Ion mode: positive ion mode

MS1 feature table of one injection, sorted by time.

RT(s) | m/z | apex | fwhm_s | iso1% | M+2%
351 | 111.521 | 8.1e0 | 5 | - | -
351 | 102.012 | 5.8e0 | 4 | - | -
351 | 269.074 | 1.9e1 | 3 | - | -
351 | 100.508 | 1.4e1 | 8 | - | -
352 | 112.965 | 8.5e0 | 11 | - | -
353 | 185.988 | 1.4e1 | 4 | - | -
353 | 115.972 | 8.1e0 | 3 | - | -
354 | 233.992 | 1.6e1 | 3 | - | -
354 | 139.039 | 2.7e1 | 4 | - | -
354 | 201.013 | 2.4e1 | 4 | - | -
354 | 137.970 | 7.1e0 | 2 | - | -
355 | 102.020 | 1.3e1 | 5 | - | -
355 | 171.995 | 1.1e1 | 4 | - | -
355 | 130.014 | 6.5e0 | 5 | - | -
355 | 1025.059 | 6.1e0 | 3 | - | -
356 | 115.966 | 1.5e1 | 4 | - | -
356 | 111.989 | 1.6e1 | 6 | - | -
357 | 102.096 | 2.1e1 | 6 | - | -
357 | 100.512 | 1.7e1 | 8 | - | -
357 | 143.043 | 8.1e0 | 6 | - | -
358 | 930.429 | 8.1e0 | 4 | - | -
358 | 110.020 | 2.4e1 | 32 | - | -
358 | 149.955 | 9.1e0 | 4 | - | -
359 | 111.969 | 8.7e0 | 8 | - | -
359 | 128.954 | 4.6e1 | 29 | - | -
359 | 130.010 | 1.0e1 | 6 | - | -
360 | 186.958 | 2.7e1 | 10 | - | -
360 | 115.963 | 1.5e1 | 3 | - | -
361 | 130.969 | 4.5e1 | 38 | - | -
362 | 149.954 | 1.0e1 | 3 | - | -
363 | 155.003 | 3.1e1 | 4 | - | -
363 | 156.967 | 6.1e0 | 7 | - | -
363 | 699.208 | 3.5e1 | 4 | - | -
363 | 182.987 | 1.8e1 | 4 | - | -
364 | 700.198 | 2.2e1 | 5 | - | -
364 | 469.122 | 2.1e1 | 4 | - | -
364 | 100.508 | 1.6e1 | 7 | - | -
364 | 775.230 | 2.2e1 | 3 | - | -
365 | 201.016 | 2.3e1 | 7 | - | -
365 | 185.992 | 1.7e1 | 8 | - | -
365 | 331.098 | 1.1e1 | 5 | - | -
366 | 112.959 | 1.1e1 | 3 | - | -
366 | 111.520 | 9.1e0 | 11 | - | -
367 | 689.215 | 5.0e1 | 5 | - | -
367 | 114.969 | 9.1e0 | 5 | - | -
368 | 143.963 | 1.5e1 | 3 | - | -
368 | 130.012 | 1.1e1 | 6 | - | -
369 | 114.079 | 6.1e0 | 6 | - | -
369 | 112.016 | 2.3e1 | 10 | - | -
369 | 241.893 | 1.2e1 | 3 | - | -
370 | 158.008 | 2.2e1 | 5 | - | -
370 | 142.966 | 1.5e1 | 5 | - | -
371 | 186.964 | 3.0e1 | 7 | - | -
371 | 102.033 | 7.2e0 | 7 | - | -
373 | 112.519 | 5.1e0 | 7 | - | -
373 | 102.012 | 5.1e0 | 4 | - | -
373 | 114.974 | 1.2e1 | 3 | - | -
373 | 659.204 | 1.0e1 | 6 | - | -
374 | 115.071 | 6.6e0 | 4 | - | -
374 | 100.509 | 2.1e1 | 42 | - | -
375 | 115.969 | 2.0e1 | 7 | - | -
376 | 165.990 | 6.1e0 | 5 | - | -
377 | 690.226 | 1.3e1 | 3 | - | -
378 | 689.212 | 2.5e1 | 4 | - | -
378 | 182.989 | 1.8e1 | 3 | - | -
378 | 399.204 | 6.9e0 | 3 | - | -
379 | 102.011 | 1.1e1 | 7 | - | -
380 | 158.006 | 2.4e1 | 11 | - | -
380 | 161.138 | 1.3e1 | 4 | - | -
381 | 159.968 | 1.4e1 | 5 | - | -
381 | 180.149 | 7.1e0 | 4 | - | -
381 | 102.094 | 2.5e1 | 25 | - | -
381 | 110.021 | 2.5e1 | 6 | - | -
381 | 201.015 | 2.4e1 | 10 | - | -
382 | 669.192 | 1.4e1 | 6 | - | -
383 | 143.967 | 1.5e1 | 5 | - | -
383 | 186.962 | 3.3e1 | 10 | - | -
384 | 171.992 | 1.1e1 | 3 | - | -
385 | 139.994 | 7.7e0 | 3 | - | -
386 | 137.988 | 7.1e0 | 6 | - | -
386 | 101.507 | 6.1e0 | 4 | - | -
386 | 185.990 | 1.5e1 | 4 | - | -
386 | 117.949 | 1.1e1 | 3 | - | -
386 | 184.995 | 7.1e0 | 7 | - | -
387 | 149.961 | 8.4e0 | 4 | - | -
388 | 142.966 | 1.1e1 | 5 | - | -
388 | 126.961 | 1.0e1 | 4 | - | -
388 | 111.519 | 9.1e0 | 3 | - | -
389 | 111.983 | 2.2e1 | 19 | - | -
389 | 729.201 | 1.5e1 | 4 | - | -
389 | 112.517 | 5.1e0 | 5 | - | -
389 | 100.010 | 8.1e0 | 4 | - | -
389 | 112.966 | 7.1e0 | 4 | - | -
390 | 149.954 | 1.3e1 | 4 | - | -
391 | 187.966 | 6.1e0 | 4 | - | -
391 | 115.965 | 1.6e1 | 12 | - | -
391 | 112.520 | 7.7e0 | 8 | - | -
391 | 113.019 | 7.1e0 | 6 | - | -
392 | 139.962 | 9.2e0 | 5 | - | -
393 | 111.521 | 1.0e1 | 3 | - | -
